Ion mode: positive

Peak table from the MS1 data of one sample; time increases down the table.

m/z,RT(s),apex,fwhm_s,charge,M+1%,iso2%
174.956,666,9.1e0,14,-,-,-
128.030,666,8.1e0,11,-,-,-
149.022,667,1.3e1,14,-,-,-
176.953,667,1.0e1,14,-,-,-
171.147,668,1.2e1,11,-,-,-
155.969,668,7.1e0,11,-,-,-
113.011,668,6.1e0,6,-,-,-
108.904,669,1.4e1,7,-,-,-
102.093,669,8.1e0,16,-,-,-
102.966,669,4.3e0,8,-,-,-
101.070,670,2.8e1,27,-,-,-
154.967,670,2.3e1,9,-,-,-
189.926,670,1.6e1,6,-,-,-
281.051,670,1.1e1,19,-,-,-
244.894,670,9.1e0,6,-,-,-
114.961,671,2.6e1,18,-,-,-
149.932,671,2.2e1,30,-,-,-
102.505,671,1.4e1,7,-,-,-
389.813,671,4.1e0,10,-,-,-
142.991,672,2.9e1,16,-,-,-
124.957,672,1.1e1,20,-,-,-
100.088,672,1.0e1,6,-,-,-
100.326,672,9.8e0,11,-,-,-
100.840,672,8.3e0,11,-,-,-
101.467,672,3.0e0,5,-,-,-
156.987,673,2.6e1,5,-,-,-
181.926,673,2.2e1,10,-,-,-
135.967,673,2.0e1,21,-,-,-
298.854,673,9.1e0,6,-,-,-
101.362,673,7.1e0,8,-,-,-
266.889,673,5.5e0,10,-,-,-
153.961,674,1.4e1,11,-,-,-
102.013,674,1.2e1,8,-,-,-
144.959,674,1.0e1,9,-,-,-
184.923,675,2.9e1,41,-,-,-
297.084,675,2.2e1,10,-,-,-
130.968,675,9.1e0,30,-,-,-
155.003,675,9.0e0,9,-,-,-
131.970,675,8.1e0,8,-,-,-
110.013,675,4.1e0,13,-,-,-
182.960,676,4.0e1,29,-,-,-
126.967,677,9.7e0,9,-,-,-
128.953,678,1.3e1,8,-,-,-
111.965,678,1.0e1,15,-,-,-
100.549,678,7.1e0,6,-,-,-
100.957,680,3.0e1,11,-,-,-
116.963,680,1.6e1,17,-,-,-
185.984,680,1.5e1,12,-,-,-
313.896,680,1.3e1,4,-,-,-
125.960,682,1.3e1,12,-,-,-
146.958,682,9.1e0,5,-,-,-
298.078,682,8.1e0,5,-,-,-
136.968,682,5.1e0,12,-,-,-
223.993,683,1.1e1,12,-,-,-
133.929,683,9.2e0,14,-,-,-
189.924,684,1.6e1,6,-,-,-
293.880,684,1.4e1,10,-,-,-
102.093,684,1.0e1,8,-,-,-
110.976,685,8.3e0,7,-,-,-
102.955,685,7.1e0,13,-,-,-
106.907,686,1.1e1,6,-,-,-
119.957,687,2.1e1,9,-,-,-
112.959,687,1.7e1,13,-,-,-
252.856,687,1.3e1,7,-,-,-
135.970,688,2.3e1,23,-,-,-
291.883,688,1.8e1,5,-,-,-
313.900,688,1.3e1,29,-,-,-
108.962,688,1.3e1,35,-,-,-
154.965,689,2.4e1,51,-,-,-
102.506,689,2.3e1,48,-,-,-
114.955,689,1.4e1,9,-,-,-
109.967,689,1.2e1,31,-,-,-
484.374,689,9.1e0,4,-,-,-
295.871,690,1.0e1,8,-,-,-
100.261,690,9.8e0,6,-,-,-
105.961,690,6.1e0,13,-,-,-
236.941,690,6.1e0,8,-,-,-
250.861,691,1.8e1,11,-,-,-
100.104,691,9.6e0,9,-,-,-
335.276,691,9.1e0,8,-,-,-
100.597,691,7.3e0,12,-,-,-
302.857,691,7.1e0,7,-,-,-
102.969,691,6.4e0,8,-,-,-
186.979,692,3.3e1,10,-,-,-
245.876,692,2.7e1,11,-,-,-
125.964,692,2.3e1,11,-,-,-
188.974,692,7.1e0,10,-,-,-
103.961,693,1.2e1,21,-,-,-
118.962,693,1.1e1,15,-,-,-
182.963,694,2.8e1,14,-,-,-
185.921,694,2.3e1,14,-,-,-
306.887,694,9.1e0,14,-,-,-
126.963,694,8.1e0,4,-,-,-
392.291,695,5.1e0,13,-,-,-
369.090,695,5.1e0,11,-,-,-
142.991,696,2.7e1,17,-,-,-
178.990,696,1.1e1,19,-,-,-
156.989,697,1.3e1,28,-,-,-
118.960,697,1.1e1,8,-,-,-
185.986,697,1.1e1,9,-,-,-
101.250,697,8.6e0,10,-,-,-
828.502,697,4.1e0,7,-,-,-
147.939,698,3.0e1,22,-,-,-
252.859,698,1.5e1,14,-,-,-
204.138,698,1.1e1,7,-,-,-
241.880,699,2.8e1,51,-,-,-
135.973,699,2.4e1,10,-,-,-
297.076,699,2.1e1,29,-,-,-
293.878,699,1.5e1,15,-,-,-
171.145,699,1.1e1,9,-,-,-
109.513,699,1.0e1,26,-,-,-
441.145,699,6.1e0,7,-,-,-
100.715,699,6.1e0,8,-,-,-
285.838,699,5.1e0,7,-,-,-
245.880,700,2.4e1,6,-,-,-
108.514,700,1.8e1,70,-,-,-
267.895,700,1.4e1,6,-,-,-
235.170,701,8.1e0,7,-,-,-
102.007,701,7.7e0,12,-,-,-
260.880,701,5.7e0,11,-,-,-
140.951,702,2.4e1,7,-,-,-
146.955,702,1.1e1,9,-,-,-
174.956,702,1.0e1,5,-,-,-
223.064,703,7.1e0,8,-,-,-
286.917,703,6.1e0,14,-,-,-
250.861,704,1.9e1,11,-,-,-
185.925,705,1.9e1,14,-,-,-
124.959,705,1.2e1,13,-,-,-
185.991,705,1.1e1,10,-,-,-
128.028,705,7.1e0,5,-,-,-
223.987,706,1.4e1,10,-,-,-
391.282,707,1.6e1,39,-,-,-
119.959,707,1.6e1,16,-,-,-
125.962,707,1.3e1,11,-,-,-
130.963,707,1.0e1,6,-,-,-
171.148,707,1.0e1,8,-,-,-
121.954,707,8.1e0,8,-,-,-
155.969,707,5.1e0,10,-,-,-
130.969,708,8.1e0,8,-,-,-
405.759,709,5.1e0,8,-,-,-
187.922,710,2.9e1,19,-,-,-
258.884,710,1.0e1,14,-,-,-
241.881,711,3.0e1,12,-,-,-
114.959,711,2.2e1,13,-,-,-
184.924,711,1.8e1,13,-,-,-
111.519,712,2.6e1,28,-,-,-
112.515,712,2.4e1,10,-,-,-
102.007,712,9.8e0,6,-,-,-
125.965,713,1.8e1,11,-,-,-
133.929,713,1.1e1,18,-,-,-
149.027,713,7.1e0,12,-,-,-
105.958,713,6.1e0,7,-,-,-
161.969,714,1.0e1,12,-,-,-
236.165,714,6.1e0,7,-,-,-
101.096,715,1.3e1,6,-,-,-
183.921,715,1.0e1,18,-,-,-
100.623,715,6.3e0,8,-,-,-
177.054,716,7.1e0,8,-,-,-
118.962,717,9.6e0,18,-,-,-
140.952,719,2.7e1,5,-,-,-
616.454,719,2.1e1,6,-,-,-
293.877,719,1.3e1,14,-,-,-
108.961,719,1.1e1,10,-,-,-
113.015,719,1.0e1,10,-,-,-
100.320,719,9.1e0,10,-,-,-
572.433,720,3.7e1,12,1,35,-
106.907,720,1.4e1,35,-,-,-
155.970,720,6.9e0,11,-,-,-
149.935,721,2.3e1,21,-,-,-
313.900,721,1.2e1,13,-,-,-
149.021,721,8.1e0,7,-,-,-
158.961,722,4.0e1,47,-,-,-
100.436,722,1.5e1,7,-,-,-
181.924,723,2.2e1,8,-,-,-
153.959,723,1.6e1,5,-,-,-
498.396,723,1.5e1,12,-,-,-
119.955,723,1.4e1,10,-,-,-
189.927,723,9.5e0,8,-,-,-
100.824,723,8.8e0,8,-,-,-
467.354,724,1.4e1,7,-,-,-
366.316,725,2.1e1,7,-,-,-
410.342,725,2.0e1,9,-,-,-
335.268,725,2.0e1,8,-,-,-
153.124,725,1.3e1,8,-,-,-
110.974,725,7.1e0,10,-,-,-
147.936,726,2.9e1,10,-,-,-
396.330,726,2.8e1,6,-,-,-
379.303,726,2.3e1,8,-,-,-
135.969,726,2.1e1,39,-,-,-
454.362,726,1.8e1,6,-,-,-
410.349,726,1.7e1,8,-,-,-
149.026,726,9.1e0,10,-,-,-
185.921,727,2.3e1,14,-,-,-
252.859,727,1.9e1,11,-,-,-
130.964,728,8.1e0,12,-,-,-
263.889,728,5.1e0,7,-,-,-
114.957,729,1.6e1,10,-,-,-
124.963,729,1.4e1,23,-,-,-
142.992,730,2.4e1,10,-,-,-
103.963,730,1.1e1,5,-,-,-
